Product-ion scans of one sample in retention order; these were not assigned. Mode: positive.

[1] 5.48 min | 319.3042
95.0862   588; 109.1030   288; 116.0173   288; 163.0735   252; 207.0997   270; 217.1562   358; 221.1217   212; 225.1098   389; 235.1337   283; 255.2846   491; 265.2564   283; 277.1820   911; 279.1945   230; 282.2800   588; 295.1953   1000; 296.1986   526; 300.2934   611; 319.3025   982

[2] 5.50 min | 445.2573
89.0617   27; 151.0966   112; 152.0995   41; 169.0991   22; 239.1812   25; 283.1721   26; 305.2686   1000; 306.2705   131; 307.2778   49; 349.1939   24; 349.3039   31; 351.1560   51; 352.1588   29; 355.1471   25; 366.1859   29; 367.3363   23; 385.2498   21; 426.0656   22

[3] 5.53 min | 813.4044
327.2502   407; 328.2527   96; 407.2053   44; 408.2174   28; 429.1874   1000; 430.1909   184; 431.1863   68; 733.4487   244; 734.4449   73; 735.4487   49

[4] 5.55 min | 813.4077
182.1262   85; 317.2319   92; 327.2534   588; 328.2554   191; 329.2555   96; 344.3073   78; 371.2762   158; 385.3459   129; 429.1901   1000; 430.1979   180; 431.1966   115; 451.2441   264; 467.2151   98; 729.9456   90; 733.4475   196; 734.4510   210; 735.4503   92; 810.4698   81

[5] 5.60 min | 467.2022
121.1017   116; 217.1906   75; 245.1400   104; 249.0467   78; 255.1732   90; 265.1694   114; 274.3125   113; 317.2148   79; 321.2149   113; 344.2388   79; 379.2366   104; 385.3001   120; 387.2513   466; 389.2485   85; 390.2444   102; 405.2523   166; 448.3486   76; 467.1995   1000

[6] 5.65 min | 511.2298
155.0141   115; 209.1180   98; 229.1370   42; 255.1632   45; 273.1683   86; 299.1919   83; 317.1992   56; 343.2108   47; 361.2231   60; 371.2773   72; 387.2316   64; 430.3183   78; 431.2754   688; 432.2722   264; 433.2553   46; 455.3450   46; 467.1924   52; 511.2245   1000

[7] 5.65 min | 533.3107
89.0603   74; 90.0666   35; 97.0998   31; 113.1340   30; 133.0838   113; 177.1112   64; 199.2068   47; 239.1468   42; 243.2349   31; 283.1791   114; 393.3206   717; 394.3251   216; 437.3508   432; 438.3541   45; 454.3724   1000; 455.2405   31; 455.3790   288; 473.2879   54

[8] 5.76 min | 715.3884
97.0673   89; 272.2270   153; 295.1977   91; 297.2086   104; 297.2411   147; 359.1801   215; 360.1816   202; 361.1806   203; 378.2610   86; 380.8711   102; 381.1658   1000; 382.1673   92; 391.2521   96; 443.2039   292; 608.3672   91; 635.4341   945; 636.4440   448; 637.4376   128

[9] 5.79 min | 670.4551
90.0559   182; 91.0637   30; 184.1772   22; 211.2000   26; 212.2155   24; 216.1421   25; 255.2220   61; 258.2792   35; 267.2318   23; 272.2212   1000; 273.2275   153; 319.2895   41; 327.1892   31; 345.2093   60; 444.2143   26; 524.2667   34; 591.3877   29; 591.4251   26

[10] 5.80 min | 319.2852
89.0543   196; 90.0622   175; 97.0951   184; 107.0725   461; 133.0811   208; 134.0891   280; 138.9680   175; 151.0667   187; 151.0977   1000; 152.1008   422; 213.2204   172; 254.2543   163; 258.2700   310; 275.2666   175; 299.2189   142; 302.2223   151; 317.2683   142; 319.2876   765

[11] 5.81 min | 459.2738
89.0562   182; 151.0902   72; 175.1158   139; 190.9523   100; 193.0663   97; 195.1193   115; 219.1324   75; 259.2691   64; 293.2075   107; 319.2851   1000; 320.2868   177; 322.2877   66; 363.3133   344; 370.1613   66; 372.2434   85; 380.3368   171; 411.1911   61; 425.2892   67

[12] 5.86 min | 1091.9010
296.2964   1000; 297.2990   321; 298.3072   58; 385.2854   21; 399.3563   500; 400.3568   133; 797.7121   370; 798.7187   182; 799.7143   81; 1089.5782   33

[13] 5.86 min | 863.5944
165.0808   31; 282.2519   87; 296.2935   1000; 297.2968   243; 297.6879   26; 298.3032   98; 399.2756   53; 399.3559   485; 400.3604   162; 404.2574   27; 421.3386   92; 422.3464   40; 546.0695   39; 569.3939   31; 648.0232   27; 690.3978   35; 783.6339   30; 863.5991   194

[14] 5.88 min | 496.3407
81.0718   248; 104.1027   185; 123.1140   191; 155.1822   211; 180.1103   132; 184.0739   1000; 227.2050   139; 256.2202   139; 258.1076   122; 259.1122   205; 369.1521   185; 388.1844   238; 392.1780   122; 415.3051   162; 417.2316   125; 430.1565   168; 450.3633   119; 496.3455   934

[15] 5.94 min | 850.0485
299.9306   26; 317.9413   22; 319.9387   23; 339.9384   24; 429.3177   49; 431.9391   40; 471.9544   25; 543.9594   39; 563.9695   48; 583.9662   30; 655.9777   44; 675.9797   131; 695.9961   28; 808.0000   1000; 809.0051   145; 810.0045   33; 850.0435   366

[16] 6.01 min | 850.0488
227.9276   36; 379.0277   25; 450.9433   21; 451.9536   49; 452.9448   25; 452.9803   22; 543.9637   44; 544.9521   22; 583.9656   23; 655.9650   34; 675.9775   104; 676.9968   25; 695.9932   25; 808.0002   1000; 808.9990   200; 810.0053   37; 850.0452   339

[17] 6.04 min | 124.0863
124.0398   91; 124.0863   1000; 124.4913   47

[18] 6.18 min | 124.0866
123.0796   121; 123.9616   136; 124.0868   1000

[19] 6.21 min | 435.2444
101.0726   53; 115.0710   33; 127.1458   42; 281.2180   31; 289.2186   24; 295.2635   32; 323.3111   33; 355.2804   1000; 355.3721   33; 356.2867   259; 397.1622   26; 426.8084   37; 435.2437   134

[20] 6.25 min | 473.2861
89.0613   156; 125.0620   114; 173.1205   99; 221.1337   88; 223.1375   143; 227.2014   1000; 228.2113   111; 265.1785   95; 303.1361   93; 331.1872   103; 333.3053   518; 334.2933   166; 377.3256   385; 378.3287   103; 394.3433   174; 411.1531   93; 435.1610   91; 440.3565   93

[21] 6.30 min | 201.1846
101.0610   96; 103.0736   133; 111.0775   154; 117.0952   135; 131.1036   131; 159.0247   89; 161.0537   131; 201.1886   1000

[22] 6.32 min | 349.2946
89.0627   154; 107.0735   50; 113.1377   56; 133.0849   387; 134.0879   52; 151.1001   83; 155.1765   62; 184.0106   62; 195.0950   52; 195.1200   361; 196.1245   67; 227.2018   192; 228.2040   48; 243.2298   182; 282.0965   79; 288.2570   40; 302.2098   26; 349.2980   1000

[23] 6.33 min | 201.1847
91.0752   172; 201.1853   1000

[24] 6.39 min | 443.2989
83.0474   105; 121.0611   64; 169.1925   84; 177.1271   62; 201.0699   73; 211.9319   105; 255.2349   99; 302.1765   81; 323.1597   111; 339.1815   100; 373.2487   84; 384.2086   88; 397.1993   67; 417.1788   87; 427.3228   65; 427.3628   90; 441.3701   126; 443.2971   1000

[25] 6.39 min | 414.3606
109.0997   370; 130.0682   358; 132.1009   838; 175.1032   358; 249.1825   220; 285.2457   162; 309.2817   1000; 356.1060   376; 397.3017   266; 411.7533   87; 412.3435   266

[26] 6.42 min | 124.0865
113.8035   58; 124.0868   1000

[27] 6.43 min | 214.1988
128.1076   1000; 154.1223   331; 155.1488   254; 156.1378   224; 182.1602   213; 184.1675   228; 187.1053   140; 195.1767   180; 196.1669   272; 197.1690   180; 210.1870   235; 211.1818   136; 214.2012   221

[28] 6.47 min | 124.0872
83.0828   146; 124.0884   1000

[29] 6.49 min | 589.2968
177.1186   51; 195.1123   27; 221.1339   32; 223.1561   47; 237.1319   37; 257.0649   29; 279.1818   29; 289.3592   34; 327.1479   37; 327.2128   42; 333.2338   29; 377.3295   30; 469.3511   99; 509.3358   31; 509.4059   153; 510.4006   93; 569.3792   29; 589.3011   1000

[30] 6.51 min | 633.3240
163.0795   41; 177.1133   193; 195.1342   48; 231.0726   48; 249.1003   47; 253.2047   52; 265.1623   43; 269.1943   64; 284.1745   50; 288.2088   89; 315.2925   61; 337.2079   41; 371.2211   116; 513.3752   88; 535.4120   52; 553.4379   448; 554.4373   81; 633.3243   1000

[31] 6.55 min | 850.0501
89.0589   41; 133.0912   80; 177.1096   43; 227.9321   53; 245.9394   56; 325.2734   92; 369.2978   47; 405.2371   57; 431.9459   54; 451.9476   65; 471.2357   184; 655.9694   39; 675.9785   163; 752.5335   44; 808.0027   1000; 808.9995   185; 847.5980   78; 850.0494   479

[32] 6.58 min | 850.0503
199.9933   41; 317.9385   66; 369.2977   99; 370.2965   38; 391.9384   39; 431.9422   45; 449.2607   47; 471.2341   107; 583.9860   85; 675.9809   186; 676.9962   48; 751.5182   81; 752.5201   67; 773.5165   37; 808.0014   1000; 809.0057   238; 809.9953   53; 850.0535   399

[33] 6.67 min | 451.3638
89.0590   104; 133.0843   177; 134.0869   21; 169.1955   41; 177.1114   240; 195.1237   22; 213.2205   52; 221.1355   36; 239.1416   21; 257.2467   94; 283.1740   266; 284.1797   34; 301.2692   30; 369.2946   1000; 370.2975   296; 371.3033   55; 449.2525   159; 451.3575   619

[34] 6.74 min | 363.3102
85.0981   139; 89.0602   244; 107.0724   112; 123.0900   182; 133.0833   147; 145.0943   97; 174.1315   68; 177.1114   151; 194.8758   39; 195.1241   704; 219.1545   128; 257.2485   104; 303.2186   68; 327.8808   37; 363.3133   1000

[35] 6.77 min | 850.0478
221.1426   37; 283.2554   27; 299.9269   39; 348.9682   38; 413.3296   24; 414.3418   24; 445.2606   25; 451.9572   49; 473.3252   33; 515.2728   57; 543.9485   60; 563.9784   32; 583.9855   35; 655.9799   55; 675.9858   123; 808.0058   1000; 808.9995   128; 850.0468   340

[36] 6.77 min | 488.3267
112.1205   35; 143.1091   34; 151.0916   44; 177.1185   134; 195.1182   162; 230.9450   40; 265.2458   45; 345.2069   56; 347.3141   35; 391.3383   1000; 392.3433   340; 393.3433   85; 408.3710   241; 409.2017   36; 410.3635   47; 410.3977   38; 413.3059   33; 466.1895   37

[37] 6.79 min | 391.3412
85.0992   99; 107.0710   90; 125.1348   86; 135.1109   52; 177.1159   158; 178.1163   72; 185.1312   65; 195.1211   1000; 206.0765   64; 237.2162   83; 285.2824   111; 295.2656   61; 309.2062   52; 317.1531   64; 329.2788   89; 374.7937   72; 389.2440   120; 391.3455   735

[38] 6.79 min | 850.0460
135.0990   39; 227.9331   44; 232.9276   52; 297.9448   45; 299.9297   88; 318.9191   51; 411.9496   36; 413.3346   39; 523.9692   38; 543.9641   41; 584.9615   38; 655.9781   76; 675.9777   106; 769.6393   72; 770.6387   50; 808.0049   1000; 809.0081   158; 850.0543   347

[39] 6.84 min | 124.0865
123.0948   98; 123.9630   448; 124.0876   1000; 124.5160   40

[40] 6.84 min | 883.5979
214.1405   12; 240.2252   11; 265.2016   12; 343.2950   11; 396.2127   10; 397.1909   16; 458.3528   18; 515.2639   24; 516.2648   24; 531.2365   11; 531.2764   10; 559.2819   48; 560.2990   21; 879.6452   31; 880.6475   27; 881.5452   26; 881.6452   22; 883.5943   1000

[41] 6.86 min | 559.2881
133.0845   20; 177.1134   31; 204.1125   10; 232.1189   12; 237.0753   9; 239.0925   14; 266.0980   9; 266.1844   11; 283.1737   35; 285.2864   14; 391.2797   18; 411.3117   14; 439.3411   50; 479.3362   17; 479.3963   122; 480.3948   45; 498.3976   10; 559.2910   1000

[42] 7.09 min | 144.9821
103.9560   120; 121.9659   613; 122.0823   15; 122.9647   26; 131.9669   103; 144.9811   1000

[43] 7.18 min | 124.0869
123.0457   116; 123.0801   102; 123.1157   108; 123.9667   277; 124.0341   79; 124.0876   1000

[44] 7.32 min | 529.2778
89.0586   22; 133.0831   9; 134.0868   6; 177.1091   14; 178.1138   6; 239.1490   87; 240.1525   13; 253.1124   7; 303.0885   6; 319.2239   11; 405.2921   16; 409.3311   40; 449.3179   7; 449.3839   269; 450.3876   73; 451.3970   9; 527.1772   6; 529.2783   1000

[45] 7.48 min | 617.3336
89.0617   24; 133.0852   37; 177.1124   34; 195.1287   16; 265.1711   15; 283.1166   9; 327.1962   22; 337.0975   12; 425.3064   12; 497.3846   32; 498.3800   17; 537.3808   11; 537.4351   241; 538.4417   65; 539.4291   11; 539.4484   9; 615.3632   10; 617.3290   1000

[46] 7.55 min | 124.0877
115.9599   53; 124.0873   1000

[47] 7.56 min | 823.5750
177.0633   18; 205.1110   17; 209.0878   18; 421.0373   18; 451.3136   28; 453.2593   25; 629.4452   19; 674.4572   25; 691.4988   24; 701.4582   18; 706.3877   26; 736.5260   29; 764.5385   23; 779.5202   18; 819.6371   18; 821.5396   21; 821.9916   22; 823.5789   1000

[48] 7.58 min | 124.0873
123.0406   141; 123.9681   160; 124.0871   1000; 124.1208   101

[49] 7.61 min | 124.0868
123.0903   64; 123.9631   147; 124.0863   1000

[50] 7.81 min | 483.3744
95.0858   36; 97.1030   50; 125.0965   46; 153.1217   34; 172.1019   34; 177.1130   42; 189.1050   31; 190.1185   65; 209.1221   36; 225.1074   38; 227.1283   32; 229.1896   39; 277.0865   46; 300.1277   30; 442.3708   35; 481.2039   34; 481.3575   334; 483.3735   1000

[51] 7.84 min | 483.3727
171.1050   68; 189.0922   92; 208.1411   49; 239.1289   42; 247.2450   64; 288.0352   51; 296.2900   53; 318.9857   54; 411.3186   46; 422.3269   57; 423.3448   45; 424.3440   41; 445.3755   49; 465.4019   47; 475.3895   52; 481.3611   347; 481.5527   42; 483.3761   1000

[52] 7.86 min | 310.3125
109.1063   212; 111.1191   80; 123.1126   99; 125.1244   91; 137.0594   103; 163.1489   89; 179.1728   91; 184.1696   230; 193.1428   91; 246.8587   35; 249.2521   88; 253.2569   210; 271.2639   327; 285.8646   89; 293.2807   284; 294.2899   76; 307.7818   68; 310.3147   1000

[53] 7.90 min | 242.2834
183.2055   97; 203.8816   75; 242.2801   1000

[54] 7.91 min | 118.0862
108.9355   53; 118.0880   1000

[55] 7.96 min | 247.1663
124.0867   1000; 125.0917   139; 165.1154   258; 189.1160   70; 206.1445   68; 247.1690   604

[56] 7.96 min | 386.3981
109.1042   88; 161.0943   38; 181.0801   30; 193.1976   42; 213.1597   44; 227.1733   48; 240.2306   45; 247.2485   35; 259.2370   26; 269.2167   45; 293.2873   62; 327.0737   55; 347.2817   46; 366.3636   27; 367.3356   106; 368.3575   71; 368.3914   216; 386.3949   1000

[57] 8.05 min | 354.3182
99.0621   166; 113.0756   171; 117.0725   202; 130.0679   127; 147.0891   122; 163.9059   132; 313.2625   144; 313.2992   217; 331.3045   1000; 332.2905   95; 340.3290   98; 349.3127   241

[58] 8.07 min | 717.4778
89.0614   27; 97.1032   27; 179.1281   25; 195.1423   22; 227.1266   23; 240.2429   21; 256.1601   21; 283.1895   28; 331.1679   25; 389.1602   22; 395.2386   26; 451.2162   37; 455.3297   21; 538.4778   21; 617.4576   26; 659.4684   97; 660.4874   36; 717.4769   1000

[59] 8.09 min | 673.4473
135.1185   30; 155.1724   25; 171.1071   34; 203.1304   31; 221.1369   34; 231.0873   28; 235.0951   28; 235.1346   26; 275.1504   31; 319.1427   29; 323.2979   28; 363.1650   29; 373.2057   26; 401.2141   26; 407.1916   58; 615.4549   73; 616.4584   42; 673.4550   1000

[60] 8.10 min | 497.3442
88.0467   20; 156.0693   17; 177.0960   18; 231.0865   21; 237.1035   15; 239.2357   17; 282.2737   15; 351.1921   17; 411.1914   14; 456.1379   18; 485.3045   14; 489.8133   16; 494.3876   15; 495.2159   15; 495.2528   15; 495.3376   27; 495.3802   35; 497.3447   1000

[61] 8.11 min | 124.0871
105.9529   38; 124.0868   1000

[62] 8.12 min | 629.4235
95.0855   56; 157.0989   69; 237.0714   76; 257.1522   81; 271.2353   56; 279.2266   56; 291.1951   58; 339.3288   60; 363.1550   55; 392.1778   75; 437.3456   64; 458.2772   60; 512.3935   59; 543.3101   75; 571.4335   137; 613.4570   61; 626.5233   63; 629.4238   1000

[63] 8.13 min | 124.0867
105.9508   20; 124.0870   1000

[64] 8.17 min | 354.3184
97.0977   161; 111.1149   147; 112.1166   98; 133.1018   202; 191.0745   182; 191.1752   156; 193.0857   153; 195.0958   144; 225.2157   55; 233.1991   86; 297.1371   141; 312.3325   210; 313.2863   190; 318.8606   78; 331.3034   1000; 335.2614   95; 354.3194   493

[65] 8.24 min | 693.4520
159.1195   107; 167.1051   142; 171.1401   129; 183.1129   113; 217.1474   150; 227.1356   118; 287.1388   124; 391.2337   105; 401.2624   120; 563.2988   122; 605.3743   135; 617.4639   107; 620.4084   115; 635.4172   137; 690.4302   111; 690.4843   192; 691.4478   172; 693.4525   1000

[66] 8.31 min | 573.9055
100.1146   454; 110.0698   380; 157.1228   393; 177.1100   675; 221.1340   423; 222.1502   454; 261.1275   436; 285.2479   429; 341.2949   436; 341.3391   528; 455.3270   368; 543.3787   1000; 544.4075   509; 557.4332   479; 569.3209   472; 570.3137   393; 571.4163   362; 571.4575   368

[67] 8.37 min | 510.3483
89.0620   574; 99.1180   555; 112.0846   768; 133.0866   1000; 173.1131   824; 176.1104   528; 176.1342   648; 207.1043   648; 227.2042   685; 254.2545   518; 257.2089   555; 279.1236   667; 298.1589   843; 342.3294   518; 385.3648   583; 466.9175   648; 484.3569   583; 508.4614   861

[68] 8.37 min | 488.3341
89.0580   74; 95.0854   27; 133.0868   97; 144.0872   22; 167.0971   33; 172.1232   26; 177.1106   26; 183.2118   25; 233.1152   92; 237.1219   23; 347.1674   27; 351.7107   39; 377.2180   41; 427.2240   22; 477.3551   43; 478.3519   39; 481.2709   23; 488.3358   1000

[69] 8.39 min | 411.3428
85.1021   16; 97.0945   12; 109.0986   9; 127.1169   12; 153.0862   13; 165.1617   11; 207.2058   9; 227.1769   8; 230.2005   12; 255.2056   17; 301.1342   14; 371.1642   8; 377.1928   9; 395.3273   11; 395.3629   7; 407.1240   5; 411.3412   1000

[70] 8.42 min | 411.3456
91.0564   37; 95.0902   48; 109.1002   54; 133.0997   53; 145.0988   35; 163.1495   36; 164.1537   31; 171.1272   38; 179.1458   52; 187.1470   31; 190.0202   37; 213.1592   35; 296.1519   33; 323.3613   32; 394.3747   31; 395.3637   117; 396.3641   35; 411.3427   1000

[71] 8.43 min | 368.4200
190.8973   1000; 211.1279   684; 240.7438   250; 285.2547   763; 333.1995   579; 366.1387   737; 366.2291   658

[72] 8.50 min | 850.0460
227.1299   73; 227.9234   75; 241.1579   93; 250.9194   71; 256.9651   79; 299.9328   88; 325.1588   102; 357.7141   69; 431.9460   74; 432.9300   74; 451.9489   120; 505.3974   78; 583.9618   73; 675.9854   228; 808.0043   1000; 809.0007   415; 810.0242   106; 850.0425   400

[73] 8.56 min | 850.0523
248.9254   58; 289.2012   62; 299.9264   82; 311.2144   62; 323.1999   58; 375.2085   60; 431.9360   98; 432.9334   58; 451.9580   126; 523.9608   103; 583.9894   70; 656.0003   65; 675.9778   130; 694.0145   63; 807.9939   1000; 809.0079   188; 810.0061   99; 850.0446   348

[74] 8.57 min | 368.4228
123.0457   13; 155.9153   20; 195.0998   62; 211.1491   48; 223.0889   93; 257.2231   71; 268.2540   53; 289.1854   54; 293.1643   60; 303.2692   40; 307.1784   38; 324.3233   81; 337.1653   38; 352.2734   39; 366.1552   56; 368.4248   1000

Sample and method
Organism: Homo sapiens
Instrument: maXis
Preparation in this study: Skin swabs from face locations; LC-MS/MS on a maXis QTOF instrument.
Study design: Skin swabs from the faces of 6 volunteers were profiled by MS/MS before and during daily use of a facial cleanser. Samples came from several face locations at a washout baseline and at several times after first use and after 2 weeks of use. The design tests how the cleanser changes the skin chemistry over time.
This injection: treatment: Colgate facial cleanser; material: facial skin swab; time: day 14, 0 hours after use
Title: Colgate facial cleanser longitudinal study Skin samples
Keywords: Facial cleanser, skin, temporal
MassIVE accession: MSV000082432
